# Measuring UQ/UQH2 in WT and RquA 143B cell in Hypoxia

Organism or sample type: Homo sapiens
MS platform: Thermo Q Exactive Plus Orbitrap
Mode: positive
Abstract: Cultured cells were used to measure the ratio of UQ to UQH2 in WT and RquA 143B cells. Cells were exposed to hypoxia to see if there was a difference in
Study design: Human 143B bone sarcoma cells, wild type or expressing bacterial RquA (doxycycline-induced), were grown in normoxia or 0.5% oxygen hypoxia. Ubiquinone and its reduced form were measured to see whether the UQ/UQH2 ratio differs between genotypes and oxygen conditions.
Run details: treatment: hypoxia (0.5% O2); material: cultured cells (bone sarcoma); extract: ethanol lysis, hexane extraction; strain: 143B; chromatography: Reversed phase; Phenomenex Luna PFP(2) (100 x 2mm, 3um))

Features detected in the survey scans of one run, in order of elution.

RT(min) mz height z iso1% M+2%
3.63 732.340 4.9e4 - - -
3.63 804.536 7.1e4 - - -
3.63 905.602 6.5e4 1 58 -
3.63 773.066 4.1e4 - - -
3.63 830.694 3.6e4 - - -
3.64 883.609 4.9e4 1 61 -
3.64 743.575 4.6e4 - - -
3.64 760.470 1.3e5 - - -
3.65 835.610 6.8e4 - - -
3.65 888.555 4.9e4 - - -
3.65 647.458 1.2e5 1 42 -
3.65 706.431 6.1e4 - - -
3.65 741.546 5.1e4 - - -
3.65 805.553 4.7e4 - - -
3.65 680.483 4.1e4 1 58 -
3.65 788.499 3.7e4 1 79 -
3.65 885.552 3.7e4 - - -
3.67 791.613 1.7e5 - - -
3.67 761.302 3.8e4 - - -
3.67 777.540 8.2e4 - - -
3.67 604.525 5.7e4 - - -
3.68 818.588 5.8e4 - - -
3.68 744.057 3.8e4 - - -
3.69 722.581 1.4e5 - - -
3.69 751.548 4.7e4 - - -
3.69 890.662 3.9e4 - - -
3.69 732.456 8.3e4 - - -
3.70 791.611 1.8e5 - - -
3.70 703.481 1.7e5 - - -
3.70 760.469 1.3e5 - - -
3.70 604.538 5.5e4 - - -
3.70 723.547 5.4e4 - - -
3.70 631.622 4.4e4 - - -
3.70 788.499 4.0e4 - - -
3.70 706.430 5.6e4 - - -
3.70 678.541 5.4e4 - - -
3.70 786.298 3.7e4 - - -
3.70 741.545 4.5e4 - - -
3.70 846.645 6.2e4 - - -
3.71 730.562 1.0e5 - - -
3.71 788.313 4.7e4 - - -
3.71 867.673 4.5e4 - - -
3.73 843.716 4.8e4 - - -
3.73 883.107 3.6e4 - - -
3.73 761.302 3.6e4 - - -
3.73 703.480 1.5e5 - - -
3.73 805.559 4.0e4 - - -
3.73 791.615 1.8e5 - - -
3.73 706.431 5.6e4 - - -
3.73 761.479 5.3e4 - - -
3.73 604.538 4.8e4 - - -
3.73 625.518 6.0e4 - - -
3.73 684.560 5.6e4 - - -
3.74 891.669 3.5e4 - - -
3.74 805.570 4.5e4 - - -
3.74 846.654 6.4e4 - - -
3.74 765.597 4.9e4 - - -
3.75 888.560 4.9e4 - - -
3.75 890.677 5.1e4 - - -
3.76 860.610 3.8e4 - - -
3.76 703.480 1.7e5 - - -
3.76 604.525 7.2e4 - - -
3.76 645.545 4.7e4 1 50 -
3.76 738.534 3.7e4 - - -
3.76 781.569 1.1e5 - - -
3.76 723.552 8.7e4 - - -
3.77 727.558 6.8e4 - - -
3.77 737.575 4.9e4 - - -
3.78 730.557 1.1e5 - - -
3.78 805.550 4.7e4 - - -
3.79 817.703 1.7e5 - - -
3.79 805.565 4.4e4 - - -
3.79 722.583 1.6e5 - - -
3.79 859.595 3.5e4 - - -
3.80 740.549 7.1e4 - - -
3.80 831.569 6.0e4 - - -
3.80 765.607 4.5e4 - - -
3.80 872.700 4.2e4 - - -
3.80 713.498 7.7e4 - - -
3.80 777.654 6.3e4 - - -
3.81 760.469 1.3e5 - - -
3.81 732.449 8.3e4 - - -
3.81 731.578 5.0e4 - - -
3.81 761.303 3.9e4 - - -
3.81 604.612 3.5e4 - - -
3.81 892.677 6.6e4 - - -
3.81 706.430 5.7e4 - - -
3.81 788.313 5.2e4 - - -
3.81 843.719 5.8e4 - - -
3.81 789.505 3.5e4 - - -
3.81 860.606 4.4e4 - - -
3.81 631.635 7.4e4 - - -
3.81 601.520 5.4e4 - - -
3.82 633.641 8.3e4 - - -
3.82 647.456 5.1e4 - - -
3.82 818.590 8.7e4 - - -
3.83 805.555 7.2e4 - - -
3.83 804.542 8.6e4 - - -
3.83 781.568 1.6e5 - - -
3.83 830.556 1.1e5 - - -
3.83 902.570 4.9e4 - - -
3.83 861.606 4.2e4 - - -
3.83 732.827 4.1e4 - - -
3.83 883.608 3.8e4 - - -
3.83 712.493 1.7e5 - - -
3.84 818.604 1.0e5 - - -
3.84 743.576 8.0e4 - - -
3.84 843.720 6.6e4 - - -
3.84 706.431 6.0e4 - - -
3.84 819.612 5.4e4 - - -
3.84 761.368 4.9e4 - - -
3.84 694.568 4.2e4 - - -
3.84 846.642 9.3e4 1 60 -
3.84 777.647 8.8e4 - - -
3.84 884.610 5.8e4 - - -
3.84 732.340 5.7e4 - - -
3.84 765.607 5.2e4 - - -
3.84 707.446 3.6e4 - - -
3.85 731.577 5.2e4 - - -
3.85 704.328 3.9e4 - - -
3.85 854.695 5.3e4 - - -
3.85 818.721 3.8e4 - - -
3.85 741.547 5.1e4 - - -
3.85 679.546 3.7e4 - - -
3.86 883.107 3.8e4 - - -
3.86 818.591 1.0e5 - - -
3.86 694.563 3.6e4 - - -
3.87 804.678 3.9e4 - - -
3.87 647.457 1.0e5 - - -
3.87 664.453 1.0e5 - - -
3.87 751.550 6.1e4 - - -
3.88 611.602 4.8e4 - - -
3.88 703.831 8.7e4 - - -
3.88 761.480 8.0e4 - - -
3.88 847.642 7.1e4 - - -
3.88 706.430 6.1e4 - - -
3.88 777.650 1.1e5 - - -
3.88 737.580 8.3e4 - - -
3.88 858.603 7.7e4 - - -
3.88 805.577 6.8e4 - - -
3.88 689.559 6.7e4 - - -
3.88 732.339 6.4e4 - - -
3.88 830.567 6.2e4 - - -
3.88 884.616 6.1e4 - - -
3.88 876.681 5.3e4 - - -
3.88 869.687 5.2e4 - - -
3.88 859.592 4.1e4 - - -
3.88 905.596 3.8e4 - - -
3.89 688.495 1.3e5 - - -
3.89 703.322 1.1e5 - - -
3.89 860.616 1.0e5 - - -
3.89 678.525 6.0e4 - - -
3.89 946.726 5.1e4 - - -
3.89 741.552 4.2e4 - - -
3.89 635.484 3.9e4 1 66 -
3.89 684.205 3.5e4 - - -
3.89 916.687 3.5e4 - - -
3.89 729.570 1.7e5 - - -
3.89 841.715 1.4e5 - - -
3.89 818.613 1.0e5 - - -
3.89 629.550 9.6e4 - - -
3.89 861.099 8.0e4 - - -
3.89 732.286 7.5e4 - - -
3.89 608.466 6.9e4 - - -
3.89 751.554 6.0e4 - - -
3.89 758.282 4.6e4 - - -
3.90 849.660 1.1e5 - - -
3.90 788.313 9.1e4 - - -
3.90 765.607 7.3e4 - - -
3.90 819.604 6.4e4 - - -
3.90 847.650 6.1e4 - - -
3.91 830.559 4.8e4 - - -
3.91 679.543 4.0e4 - - -
3.91 947.729 3.6e4 - - -
3.92 777.672 1.3e5 - - -
3.92 893.684 6.5e4 - - -
3.92 694.570 5.6e4 - - -
3.92 831.692 5.1e4 - - -
3.92 746.335 4.0e4 - - -
3.92 734.455 4.0e4 - - -
3.92 653.552 3.5e4 - - -
3.92 843.686 1.2e5 - - -
3.92 731.589 7.9e4 - - -
3.92 678.533 7.2e4 - - -
3.92 786.300 6.4e4 - - -
3.92 703.780 6.4e4 - - -
3.92 724.529 5.5e4 - - -
3.92 604.532 4.2e4 - - -
3.92 827.681 1.2e5 - - -
3.92 891.688 6.8e4 - - -
3.92 946.720 6.4e4 - - -
3.92 819.617 5.4e4 - - -
3.92 732.827 4.7e4 - - -
3.92 611.603 3.8e4 - - -
3.92 634.477 7.6e4 - - -
3.92 878.702 6.5e4 - - -
3.92 706.429 6.2e4 - - -
3.92 641.642 4.7e4 - - -
3.92 741.538 3.5e4 - - -
3.93 865.651 1.6e5 - - -
